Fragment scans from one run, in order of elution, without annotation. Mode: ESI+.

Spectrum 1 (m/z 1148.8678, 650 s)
133.0867 776, 177.1110 372, 195.1229 255, 239.1479 290, 245.2255 964, 246.2293 225, 263.2371 1652, 264.2426 305, 281.2480 300, 283.1768 261, 307.2627 10000, 308.2652 2150, 309.2773 735, 310.2804 200, 351.2875 227, 1095.6992 654, 1096.7037 390

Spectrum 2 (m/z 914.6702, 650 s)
89.0594 287, 95.0872 312, 109.1025 365, 133.0842 1074, 177.1113 655, 195.1227 476, 245.2246 962, 255.2313 312, 263.2365 1234, 264.2392 290, 283.2641 351, 289.2474 298, 307.2629 10000, 308.2670 2214, 309.2777 1124, 351.2901 406, 657.3639 548, 658.3676 296, 701.3899 682, 745.4286 307, 911.6420 349, 914.6733 1517

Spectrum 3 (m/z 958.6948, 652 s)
109.1024 342, 133.0859 1207, 165.0915 342, 177.1137 414, 195.1235 336, 245.2254 1250, 255.2325 849, 263.2364 1443, 264.2415 410, 307.2627 10000, 308.2664 2122, 309.2767 1851, 310.2816 573, 526.3400 461, 745.4166 1613, 746.4189 670, 789.4442 686, 955.3265 381, 955.6654 345, 956.0047 443, 956.3320 385, 958.6986 3735

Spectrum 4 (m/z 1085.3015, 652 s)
89.0602 267, 133.0861 1035, 177.1117 776, 179.1450 279, 179.1797 299, 239.1476 396, 245.2256 743, 246.2302 334, 263.2365 1392, 264.2390 255, 281.2462 264, 283.1737 324, 307.2631 10000, 308.2670 2003, 309.2771 1417, 963.6198 750, 964.6291 408, 1007.6422 302, 1081.6782 296, 1082.1863 365, 1082.6931 271, 1085.3029 2729

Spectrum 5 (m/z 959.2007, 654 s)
89.0609 356, 123.1166 272, 133.0856 1262, 165.0918 471, 177.1123 509, 245.2267 944, 255.2308 705, 263.2362 1520, 264.2394 274, 283.2617 296, 307.2630 10000, 308.2668 1990, 309.2774 1846, 310.2817 455, 526.3417 296, 528.4353 305, 745.4207 1226, 746.4218 570, 789.4471 646, 955.6544 327, 955.9996 508, 959.2023 3853

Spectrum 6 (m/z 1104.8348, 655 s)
89.0616 432, 133.0856 1606, 151.1473 232, 177.1113 552, 195.1211 706, 239.1482 699, 245.2260 706, 263.2369 1261, 264.2374 273, 281.2469 242, 283.1744 282, 283.2619 256, 289.2523 251, 307.2629 10000, 308.2668 1974, 309.2776 1678, 310.2816 446, 311.2897 247, 333.2786 339, 351.2902 307, 875.5722 266, 1102.0941 242

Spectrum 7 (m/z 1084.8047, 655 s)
89.0612 615, 133.0859 1035, 177.1110 493, 195.1222 352, 239.1476 283, 245.2257 748, 246.2284 244, 263.2387 1394, 264.2426 302, 283.1730 326, 283.2615 264, 289.2511 314, 307.2629 10000, 308.2665 2664, 309.2780 2179, 310.2819 450, 327.2017 298, 351.2911 235, 963.6261 657, 964.6226 404, 1007.6459 242, 1084.8042 1893

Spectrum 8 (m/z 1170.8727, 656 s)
133.0871 1065, 177.1111 489, 193.1575 230, 195.1233 352, 245.2258 791, 263.2368 1819, 264.2406 422, 281.2473 494, 283.2624 234, 289.2512 269, 307.2054 279, 307.2627 10000, 308.2660 2238, 309.2779 1063, 310.2813 231, 325.2739 215, 351.2830 273, 723.4974 218, 1007.6461 271, 1095.2095 256, 1139.7236 562, 1140.7294 328

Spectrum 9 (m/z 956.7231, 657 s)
89.0609 356, 133.0857 1057, 163.1483 258, 165.1283 299, 177.1126 524, 239.1478 305, 245.2262 877, 263.2347 1415, 264.2423 291, 283.1757 304, 283.2614 417, 307.2626 10000, 308.2670 2389, 309.2777 1512, 310.2813 347, 516.4410 262, 526.3424 276, 528.4436 378, 701.3945 282, 745.4205 1017, 746.4207 413, 789.4368 358

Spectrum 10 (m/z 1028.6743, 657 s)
89.0615 482, 123.1178 331, 133.0851 1783, 163.1499 240, 177.1117 677, 195.1233 357, 239.1496 272, 245.2267 604, 263.2369 1205, 264.2392 248, 283.1770 368, 283.2623 446, 307.2632 10000, 308.2664 2050, 309.2776 3047, 310.2816 692, 311.2898 244, 351.2895 309, 1025.7451 256, 1026.1837 295, 1026.6805 346, 1026.7505 278

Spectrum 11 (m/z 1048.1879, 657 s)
89.0605 529, 95.0826 233, 133.0861 1372, 134.0890 214, 177.1125 606, 195.1223 288, 239.1490 266, 245.2251 632, 263.2357 1268, 264.2385 338, 283.1724 325, 283.2634 416, 307.2624 10000, 308.2667 2153, 309.2786 3901, 310.2816 995, 335.2917 240, 351.2875 318, 1044.0515 268, 1044.3865 498, 1044.7261 403, 1045.0585 316

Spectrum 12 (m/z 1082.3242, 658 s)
89.0603 304, 109.1005 237, 133.0852 1306, 177.1117 660, 239.1495 229, 245.2262 1138, 263.2358 1566, 283.1748 304, 307.2625 10000, 308.2660 2378, 309.2779 1968, 310.2851 477, 333.2762 245, 635.4459 255, 919.5986 373, 963.6267 648, 964.6082 256, 964.6357 297, 1078.7355 508, 1079.0757 531, 1079.4078 282, 1079.7360 360

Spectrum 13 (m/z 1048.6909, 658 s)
89.0598 512, 95.0882 261, 133.0859 1125, 177.1124 872, 195.1220 454, 239.1518 259, 245.2238 748, 263.2357 1042, 264.2421 295, 283.1729 310, 283.2667 250, 289.2525 342, 307.2624 10000, 308.2666 2357, 309.2786 3848, 310.2831 1039, 351.2914 320, 525.2910 243, 569.3123 326, 963.1065 252, 1044.7137 243, 1048.6982 444

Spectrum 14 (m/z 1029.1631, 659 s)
89.0603 459, 133.0863 1448, 177.1128 625, 239.1494 362, 245.2237 490, 263.2370 1150, 264.2391 256, 283.2655 310, 289.2524 256, 307.2625 10000, 308.2656 2280, 309.2795 3354, 310.2813 612, 351.2935 316, 525.2943 272, 613.3443 286, 1026.1805 349, 1026.2487 342, 1026.6674 346, 1026.7450 261, 1027.1747 292, 1029.1531 2678

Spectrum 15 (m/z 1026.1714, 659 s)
89.0605 539, 109.1003 281, 123.1174 250, 133.0853 1672, 134.0891 241, 177.1127 1097, 239.1462 375, 245.2261 746, 263.2367 1338, 283.1751 491, 283.2613 318, 289.2522 269, 307.2624 10000, 308.2668 2115, 309.2776 4407, 310.2817 889, 311.2896 281, 333.2778 349, 393.2134 233, 481.2616 243, 569.3113 220, 1026.1813 503

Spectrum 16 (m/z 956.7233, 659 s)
89.0612 456, 133.0867 1014, 165.0893 276, 166.0901 336, 175.1493 338, 177.1118 815, 195.1221 299, 245.2271 917, 263.2358 1241, 264.2413 307, 283.2624 460, 307.2629 10000, 308.2660 2286, 309.2756 1827, 310.2829 450, 526.3422 351, 745.4167 1054, 746.4161 465, 789.4486 508, 953.2209 345, 953.7278 319, 954.9963 370

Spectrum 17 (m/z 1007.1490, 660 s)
89.0604 353, 109.1019 246, 133.0858 1320, 177.1115 486, 195.1238 442, 239.1470 383, 245.2264 895, 263.2349 660, 283.1745 251, 307.2625 10000, 308.2661 2086, 309.2784 3821, 310.2803 864, 351.2900 316, 525.2850 246, 1003.7296 299, 1004.2281 257, 1004.6728 435, 1005.0302 350, 1005.1785 246, 1005.3590 937, 1007.1437 3394

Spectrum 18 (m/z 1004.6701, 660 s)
89.0602 790, 133.0848 1274, 151.1470 245, 165.1657 233, 175.0965 240, 177.1113 542, 195.1235 388, 245.2267 703, 263.2345 1173, 264.2384 239, 283.2630 404, 307.2625 10000, 308.2656 2306, 309.2773 4268, 310.2821 786, 333.2783 231, 351.2884 497, 437.2370 233, 919.5934 252, 1000.7015 230, 1002.7195 425, 1004.6666 310

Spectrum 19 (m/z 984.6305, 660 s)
89.0605 470, 109.1011 342, 133.0864 1727, 177.1119 528, 195.1212 375, 239.1486 367, 245.2253 674, 263.2368 1302, 283.1757 261, 307.2624 10000, 308.2662 2487, 309.2774 4097, 310.2817 994, 351.2869 254, 980.7133 397, 981.0151 298, 981.2123 815, 981.7088 803, 982.1566 302, 982.2199 552, 982.7044 318, 984.6262 2966

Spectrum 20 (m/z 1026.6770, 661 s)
89.0604 504, 109.1019 241, 123.1156 250, 133.0856 1752, 151.1479 320, 177.1131 755, 239.1499 254, 245.2278 582, 263.2361 1168, 264.2379 268, 283.1776 261, 283.2637 241, 307.2624 10000, 308.2655 2092, 309.2771 3594, 310.2822 778, 311.2933 270, 327.2030 334, 569.3156 314, 940.6150 239, 941.1114 287, 941.6030 241

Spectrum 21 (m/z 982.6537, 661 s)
89.0600 586, 133.0849 1123, 175.1480 277, 177.1116 520, 195.1222 275, 239.1500 316, 245.2247 699, 246.2288 201, 263.2382 751, 283.1748 267, 283.2617 306, 289.2505 390, 307.2628 10000, 308.2667 2057, 309.2781 3838, 310.2818 822, 311.2880 308, 525.2917 255, 980.7056 1046, 981.0060 243, 982.6484 310

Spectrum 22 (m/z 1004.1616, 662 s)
89.0611 415, 133.0847 1622, 177.1120 858, 195.1217 373, 199.1324 263, 239.1483 418, 245.2253 593, 263.2353 1292, 283.2639 377, 307.2632 10000, 308.2661 2001, 309.2782 2939, 310.2790 775, 437.2355 304, 481.2629 376, 525.2877 409, 569.3201 290, 919.6015 330, 1000.0281 381, 1000.3640 300, 1000.6941 448, 1004.1548 320

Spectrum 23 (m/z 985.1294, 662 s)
89.0600 607, 133.0856 1311, 151.1473 238, 161.1293 251, 177.1139 723, 195.1221 367, 239.1485 310, 245.2264 856, 263.2341 1024, 283.1730 347, 283.2616 282, 307.2623 10000, 308.2663 2352, 309.2776 3835, 310.2792 943, 351.2912 222, 981.2184 505, 981.7107 881, 982.2192 637, 982.6483 451, 982.7053 378, 985.1262 4648

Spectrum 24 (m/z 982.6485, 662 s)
89.0612 480, 95.0868 249, 133.0855 1272, 177.1124 663, 195.1178 440, 199.1326 212, 239.1480 217, 245.2254 485, 263.2365 789, 283.1732 219, 283.2635 382, 289.2537 234, 307.2622 10000, 308.2661 2211, 309.2782 4077, 310.2813 833, 351.2869 323, 481.2640 310, 569.3124 252, 789.4399 207, 980.7093 1098, 981.0176 348

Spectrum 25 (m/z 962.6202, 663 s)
89.0606 386, 133.0858 1547, 177.1094 671, 245.2255 574, 263.2375 1216, 283.1732 294, 289.2525 393, 307.2625 10000, 308.2664 2363, 309.2780 4993, 310.2802 905, 351.2873 311, 525.2894 320, 569.3115 312, 958.6990 2003, 959.2024 4717, 959.6990 3416, 960.2089 1694, 960.6452 453, 960.7065 776, 960.9878 498, 962.6144 3948

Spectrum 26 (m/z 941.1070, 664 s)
89.0598 470, 133.0858 1281, 165.0904 696, 177.1136 600, 195.1240 369, 245.2258 925, 263.2355 1375, 264.2412 375, 283.2598 365, 307.2630 10000, 308.2666 2330, 309.2780 3931, 310.2798 816, 655.9364 405, 745.4156 582, 796.0580 583, 937.1883 6597, 937.3339 369, 937.6902 8169, 938.1915 3569, 938.6893 1522, 941.1014 4475

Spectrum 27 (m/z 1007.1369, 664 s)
89.0607 459, 133.0857 1246, 163.1508 306, 177.1122 709, 239.1497 356, 245.2234 782, 263.2365 1024, 264.2395 368, 307.2622 10000, 308.2658 2435, 309.2773 2135, 310.2797 724, 311.2943 310, 525.2856 470, 1003.7170 411, 1004.2335 498, 1004.6698 386, 1004.7405 446, 1005.0308 820, 1005.2469 446, 1005.3576 1111, 1007.1374 2040

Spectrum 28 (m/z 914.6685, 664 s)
89.0617 483, 95.0841 344, 109.0996 397, 133.0855 1105, 161.1315 301, 177.1122 616, 195.1206 390, 221.1358 360, 245.2252 1068, 263.2350 995, 264.2389 269, 283.2631 400, 307.2626 10000, 308.2652 2147, 309.2786 3040, 310.2808 606, 351.2924 272, 657.3704 837, 701.3938 879, 702.3958 271, 912.6479 300, 914.6707 2620

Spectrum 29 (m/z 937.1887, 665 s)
95.0872 367, 133.0858 1129, 177.1111 656, 245.2255 1270, 263.2366 1517, 264.2387 468, 283.2638 366, 307.2628 10000, 308.2661 2473, 309.2787 3267, 310.2822 613, 504.3323 434, 515.3246 366, 569.3163 342, 585.4838 482, 655.4343 502, 655.9359 349, 701.3926 2128, 702.3949 1047, 745.4158 1550, 746.4242 554, 937.1882 8862

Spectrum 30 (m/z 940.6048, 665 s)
89.0605 463, 133.0858 887, 165.0913 480, 177.1115 605, 245.2258 611, 263.2365 1032, 307.2621 9146, 308.2658 1626, 309.2780 3064, 310.2840 892, 515.3214 458, 655.4446 468, 745.4149 632, 796.0620 462, 936.6831 5249, 936.9890 544, 937.1872 10000, 937.3185 525, 937.6890 6421, 938.1909 3247, 938.6866 1281, 940.6017 3347

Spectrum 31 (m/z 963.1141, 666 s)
89.0614 341, 95.0857 308, 123.1144 298, 133.0855 967, 177.1130 593, 221.1382 297, 239.1492 344, 245.2245 776, 263.2347 1050, 307.2633 10000, 308.2670 2900, 309.2775 2345, 310.2807 817, 525.2877 397, 959.1998 2756, 959.7020 2352, 960.2059 1891, 960.7007 641, 960.9956 614, 961.2075 298, 961.3348 833, 963.1144 2903

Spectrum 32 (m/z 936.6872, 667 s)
109.1021 475, 133.0865 948, 177.1122 521, 245.2258 942, 246.2280 359, 263.2368 1891, 264.2413 426, 307.2630 10000, 308.2658 2103, 309.2778 2137, 310.2818 657, 504.3241 404, 504.8270 419, 515.3168 372, 515.8250 444, 701.3912 2825, 702.3955 922, 745.4186 1520, 746.4244 376, 795.5583 538, 796.0643 424, 936.6848 8647

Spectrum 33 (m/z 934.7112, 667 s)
89.0606 497, 133.0858 1142, 177.1119 580, 188.1033 313, 245.2259 955, 263.2368 1624, 264.2411 367, 307.2627 10000, 308.2659 2428, 309.2773 1608, 310.2811 341, 504.3255 388, 515.3142 359, 585.4839 391, 701.3922 2524, 702.3947 671, 745.4175 1093, 746.4232 601, 795.5563 385, 796.0612 402, 931.6525 364, 931.9925 592

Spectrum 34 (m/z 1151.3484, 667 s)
109.1010 292, 133.0870 701, 177.1120 373, 195.1226 263, 239.1489 365, 245.2255 1060, 263.2362 1818, 264.2394 426, 281.2454 555, 289.2523 246, 307.2630 10000, 308.2666 2194, 309.2742 696, 311.2909 259, 341.2309 288, 363.2438 268, 701.9817 272, 919.5930 237, 1095.7006 1133, 1096.7040 646, 1097.7087 357, 1151.3428 5566

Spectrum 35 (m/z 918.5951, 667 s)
89.0607 513, 133.0857 995, 177.1137 473, 245.2260 734, 263.2367 1289, 307.2626 10000, 308.2664 2175, 309.2772 2426, 310.2796 569, 311.2882 291, 525.2896 320, 585.4842 290, 701.3924 1079, 745.4222 608, 914.6734 1381, 915.1748 2627, 915.6758 1953, 916.1782 828, 916.3102 445, 916.6694 446, 916.9753 515, 918.5894 3271

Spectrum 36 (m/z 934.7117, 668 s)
89.0598 424, 133.0863 1145, 166.0912 415, 177.1111 475, 245.2262 1483, 263.2367 1694, 264.2402 416, 283.2628 378, 307.2628 10000, 308.2649 2142, 309.2762 1522, 504.3291 497, 515.3168 515, 701.3926 2238, 702.3984 670, 745.4194 980, 746.4215 446, 795.5535 396, 931.6542 465, 931.9894 350, 932.3267 394, 932.6514 391

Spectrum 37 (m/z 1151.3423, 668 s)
133.0855 585, 177.1124 341, 195.1242 205, 239.1445 238, 245.2265 854, 263.2364 2139, 264.2389 258, 281.2479 426, 283.1740 200, 307.2624 10000, 308.2661 1930, 309.2767 876, 341.2304 264, 351.2861 259, 701.4827 249, 701.9924 232, 1095.7050 1309, 1096.7048 700, 1097.7157 232, 1139.7235 215, 1151.3442 5557

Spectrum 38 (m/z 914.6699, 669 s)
89.0598 403, 95.0875 281, 133.0853 1444, 144.0767 316, 166.0891 322, 177.1126 531, 245.2279 839, 263.2358 1483, 264.2378 408, 283.2607 274, 307.2626 10000, 308.2662 1918, 309.2784 2360, 310.2802 520, 585.4817 272, 657.3701 820, 701.3898 1013, 745.4159 356, 911.3053 268, 911.6403 390, 912.2939 294, 914.6723 3308

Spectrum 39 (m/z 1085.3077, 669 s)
89.0614 508, 133.0867 1127, 149.1326 284, 177.1102 287, 195.1231 272, 245.2264 770, 263.2367 1849, 264.2409 329, 281.2479 331, 307.2635 10000, 308.2659 2133, 309.2760 1100, 635.4524 278, 919.6034 410, 920.6074 284, 963.6215 754, 964.6292 437, 1007.6535 302, 1082.7314 273, 1083.2866 298, 1083.7731 317, 1085.3042 3870

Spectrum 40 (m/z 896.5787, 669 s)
89.0596 566, 133.0849 986, 144.0783 332, 149.1306 418, 165.0902 330, 177.1091 782, 263.2357 694, 307.2619 10000, 308.2644 2137, 309.2773 3247, 310.2808 555, 437.2400 325, 481.2643 480, 525.2863 578, 657.3690 429, 892.6276 1680, 892.9642 2661, 893.2919 1414, 893.6360 886, 894.1711 522, 894.6714 381, 896.5714 5244

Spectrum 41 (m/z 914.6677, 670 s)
89.0602 352, 109.1025 361, 123.1167 311, 133.0869 1273, 175.1480 334, 177.1129 486, 245.2253 987, 263.2364 1295, 307.2628 10000, 308.2658 2172, 309.2783 2217, 310.2828 507, 657.3672 926, 701.3918 990, 702.4031 348, 774.0489 291, 910.9767 311, 911.2968 402, 911.6367 452, 912.6391 281, 912.9704 297, 914.6733 3801

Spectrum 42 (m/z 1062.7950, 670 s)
89.0605 336, 133.0857 1226, 177.1126 588, 195.1232 371, 239.1493 342, 245.2263 1094, 263.2375 2074, 264.2404 415, 283.2586 388, 307.2628 10000, 308.2664 2371, 309.2734 1270, 613.4258 285, 919.6003 534, 1059.0635 473, 1059.3855 352, 1059.7412 334, 1060.6805 377, 1060.7601 373, 1061.1913 417, 1061.2814 378, 1062.7886 2230

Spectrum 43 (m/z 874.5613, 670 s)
89.0592 491, 95.0876 516, 109.1017 389, 133.0855 1293, 144.0767 663, 165.0925 422, 177.1103 616, 245.2262 589, 263.2362 1109, 307.2628 10000, 308.2666 2585, 309.2781 2291, 310.2823 443, 311.2904 406, 657.3680 406, 743.4922 455, 743.9924 381, 765.5056 357, 833.4675 353, 872.1494 393, 872.6521 483, 874.5627 2993

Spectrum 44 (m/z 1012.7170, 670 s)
89.0602 414, 123.1166 276, 133.0862 957, 137.1313 254, 149.1332 219, 177.1111 648, 195.1200 303, 239.1482 389, 245.2233 503, 263.2352 1001, 264.2390 236, 283.1780 246, 307.2125 234, 307.2622 10000, 308.2664 2130, 309.2760 1093, 310.2819 256, 525.2913 212, 1010.6915 276

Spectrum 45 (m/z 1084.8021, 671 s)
89.0607 423, 133.0865 972, 177.1114 503, 195.1236 270, 221.1412 262, 245.2246 889, 246.2287 285, 263.2366 1700, 264.2376 300, 283.1738 298, 283.2601 420, 289.2521 276, 307.2622 10000, 308.2658 2341, 309.2761 1709, 310.2819 267, 919.6023 326, 963.6187 626, 964.6179 459, 1082.6887 504, 1083.1904 314, 1084.8000 2676

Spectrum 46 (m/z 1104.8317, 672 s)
89.0600 382, 133.0860 1309, 151.0989 334, 177.1119 733, 195.1213 862, 239.1485 986, 245.2251 773, 246.2291 334, 263.2372 1918, 264.2421 388, 283.2605 460, 307.2631 10000, 308.2667 2266, 309.2759 1473, 310.2782 332, 327.2023 367, 569.4099 357, 919.5918 388, 1102.0906 456, 1102.4124 671, 1102.7556 964, 1103.0787 512

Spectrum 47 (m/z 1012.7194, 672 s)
89.0613 370, 95.0862 380, 133.0863 1016, 161.1328 394, 177.1127 744, 195.1244 258, 221.1371 205, 239.1489 547, 245.2261 619, 263.2395 995, 283.1743 487, 283.2635 326, 289.2552 205, 307.2621 10000, 308.2670 2197, 309.2777 1208, 310.2826 267, 311.2924 233, 327.1982 252, 717.4730 261, 1010.6812 277, 1012.7202 238

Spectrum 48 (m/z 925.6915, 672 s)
133.0869 1066, 177.1120 487, 245.2274 953, 246.2262 363, 263.2365 1527, 307.2624 10000, 308.2675 2354, 309.2755 1110, 655.4404 417, 701.3961 1367, 702.3926 687, 745.4250 715, 746.4225 472, 795.5587 469, 921.6432 787, 921.9785 1508, 922.3106 1549, 922.6497 1227, 922.9847 422, 923.6772 6323, 924.1819 7070, 925.6790 677

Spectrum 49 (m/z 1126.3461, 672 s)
89.0606 436, 109.1010 247, 133.0856 859, 177.1111 466, 195.1228 260, 239.1465 343, 245.2244 616, 263.2361 1240, 264.2395 361, 281.2457 311, 283.1752 355, 283.2608 763, 289.2525 361, 307.2632 10000, 308.2653 1843, 309.2782 1819, 310.2832 489, 351.2881 240, 1007.6439 496, 1008.6509 253, 1122.7606 281, 1123.1018 253

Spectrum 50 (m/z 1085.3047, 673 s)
89.0589 460, 133.0854 1069, 177.1099 467, 195.1237 316, 245.2240 972, 263.2377 1947, 264.2416 611, 283.1736 304, 283.2621 826, 289.2544 320, 307.2628 10000, 308.2660 2137, 309.2773 1847, 310.2777 358, 919.6032 480, 963.6292 649, 964.6226 533, 1082.6908 643, 1082.7838 308, 1083.1946 984, 1083.6912 864, 1085.3046 4329

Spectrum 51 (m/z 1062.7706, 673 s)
89.0600 294, 109.1007 312, 133.0872 980, 177.1132 486, 239.1475 273, 245.2278 614, 263.2365 1516, 283.1745 267, 283.2641 702, 307.2622 10000, 308.2661 2422, 309.2780 1863, 310.2802 395, 311.2938 260, 919.5949 354, 1058.7389 324, 1059.0636 630, 1059.4008 323, 1059.7345 385, 1060.6808 707, 1061.1738 1150, 1061.2576 393

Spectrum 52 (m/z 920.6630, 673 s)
89.0603 452, 95.0875 345, 109.1021 488, 133.0868 1147, 144.0772 387, 177.1088 358, 188.1040 463, 245.2240 748, 263.2363 1632, 264.2394 450, 307.2624 10000, 308.2657 2086, 309.2757 775, 504.3312 532, 701.3947 1821, 702.3935 623, 745.4238 797, 796.0516 334, 916.6749 328, 917.3076 692, 917.6418 673, 917.9797 379

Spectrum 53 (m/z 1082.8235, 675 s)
89.0603 344, 133.0864 1110, 177.1103 466, 221.1347 289, 245.2260 1101, 263.2369 1492, 264.2414 372, 283.2625 1373, 284.2661 311, 289.2494 313, 307.2623 10000, 308.2664 1873, 309.2776 2776, 310.2813 694, 351.2866 266, 919.5878 423, 963.6245 836, 964.6284 433, 1079.0674 599, 1079.4055 459, 1080.2113 294, 1081.2201 263

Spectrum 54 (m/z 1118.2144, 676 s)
89.0598 566, 133.0860 2235, 177.1124 607, 195.1231 454, 245.2280 574, 263.2359 1007, 281.2474 423, 283.1780 399, 283.2628 831, 307.2153 403, 307.2633 8389, 308.2664 1792, 309.2781 10000, 310.2822 2805, 311.2887 566, 525.2864 437, 1039.1700 621, 1114.7981 942, 1115.2333 833, 1115.7373 801, 1116.2413 834, 1118.2162 6880

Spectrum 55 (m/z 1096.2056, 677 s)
89.0598 721, 133.0854 2133, 177.1122 831, 195.1223 575, 245.2248 638, 263.2356 1072, 283.2634 1339, 307.2637 7676, 308.2665 1841, 309.2781 10000, 310.2831 2849, 393.2100 459, 525.2861 421, 1092.7947 588, 1093.0688 628, 1093.2281 740, 1093.2896 526, 1093.4103 648, 1093.7394 1307, 1094.0768 770, 1094.2147 494, 1096.2003 5820

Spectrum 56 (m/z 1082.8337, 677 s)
89.0610 378, 133.0860 1696, 177.1129 639, 239.1524 309, 245.2249 855, 263.2361 1489, 264.2412 278, 283.2626 1403, 284.2654 388, 307.2628 10000, 308.2674 2449, 309.2781 5186, 310.2821 1057, 311.2866 384, 919.6016 397, 963.6202 549, 1052.1715 289, 1078.7339 417, 1079.0752 519, 1079.4113 668, 1079.7385 350, 1080.1733 290

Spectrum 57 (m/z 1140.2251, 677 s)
89.0599 432, 133.0860 2324, 134.0905 401, 177.1111 1163, 245.2253 797, 263.2371 1758, 283.1764 389, 283.2611 518, 307.2627 10000, 308.2665 1779, 309.2786 9761, 310.2814 2090, 311.2872 449, 1060.6824 441, 1061.1761 385, 1095.6992 424, 1136.8148 728, 1137.2578 623, 1137.4392 545, 1137.7722 1157, 1138.2594 652, 1140.2247 5342

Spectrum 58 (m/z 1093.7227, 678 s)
89.0603 567, 133.0857 1384, 177.1120 828, 195.1213 306, 221.1384 249, 239.1470 266, 245.2278 285, 263.2352 895, 264.2422 250, 265.2528 305, 283.2617 714, 307.2627 5332, 308.2662 877, 309.2777 10000, 310.2806 2417, 311.2866 377, 353.3037 256, 437.2368 332, 481.2585 288, 525.2870 327, 1091.7792 292, 1093.7361 851

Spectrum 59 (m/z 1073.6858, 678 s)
89.0606 620, 133.0865 1421, 177.1122 788, 245.2260 620, 263.2375 1129, 283.2620 829, 307.2626 7847, 308.2653 1597, 309.2782 10000, 310.2799 2112, 311.2862 494, 353.3036 332, 393.2093 339, 437.2370 363, 481.2667 317, 525.2867 400, 569.3146 452, 613.3433 462, 1070.2798 651, 1071.2090 757, 1071.7205 632, 1073.6873 5825

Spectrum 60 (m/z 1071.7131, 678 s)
89.0606 841, 133.0865 1613, 177.1110 743, 221.1381 239, 245.2275 544, 263.2368 858, 264.2411 289, 265.2539 380, 283.2625 800, 307.2628 6460, 308.2649 1313, 309.2781 10000, 310.2805 2168, 311.2869 336, 481.2667 325, 525.2870 236, 569.3138 330, 657.4554 226, 789.5331 225, 1068.7371 273, 1069.7646 620, 1071.7126 724

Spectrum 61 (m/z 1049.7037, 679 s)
89.0614 511, 133.0871 1497, 177.1093 741, 239.1496 279, 245.2249 472, 263.2357 878, 265.2526 266, 283.2643 1235, 284.2675 262, 307.2630 6567, 308.2651 1451, 309.2785 10000, 310.2827 1823, 311.2871 302, 481.2618 333, 525.2845 434, 569.3172 273, 919.5902 355, 1045.6650 279, 1047.6654 315, 1047.7584 524, 1049.7130 1327

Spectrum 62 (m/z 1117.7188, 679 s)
89.0598 480, 133.0854 1715, 177.1112 727, 263.2367 871, 307.2629 7236, 308.2654 1532, 309.2782 10000, 310.2817 2479, 311.2897 482, 353.3032 352, 481.2618 354, 569.3135 413, 613.3373 446, 701.4810 344, 1038.6659 344, 1039.1644 335, 1114.2957 416, 1114.8015 375, 1115.2308 784, 1115.3087 698, 1115.7373 955, 1117.7129 5688

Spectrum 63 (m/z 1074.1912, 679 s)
89.0600 605, 133.0857 1256, 177.1124 464, 245.2257 431, 263.2377 825, 265.2523 372, 283.2627 513, 307.2624 6313, 308.2657 971, 309.2783 10000, 310.2822 2192, 311.2896 321, 437.2337 329, 481.2594 309, 569.3160 379, 613.3490 271, 657.4472 265, 1070.7684 259, 1071.2083 593, 1071.7109 737, 1072.2107 489, 1074.1877 7256

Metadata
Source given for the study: food metagenome
Instrument: maXis
This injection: method: C18 reverse phase UHPLC, ESI positive, Bruker maXis impact HD; food category: beverage_nonalcoholic; setting: liquid; extract: ethanol-water (9:1); material: beverage
Title: GFOP - Food - Beverage - Data set 1
Keywords: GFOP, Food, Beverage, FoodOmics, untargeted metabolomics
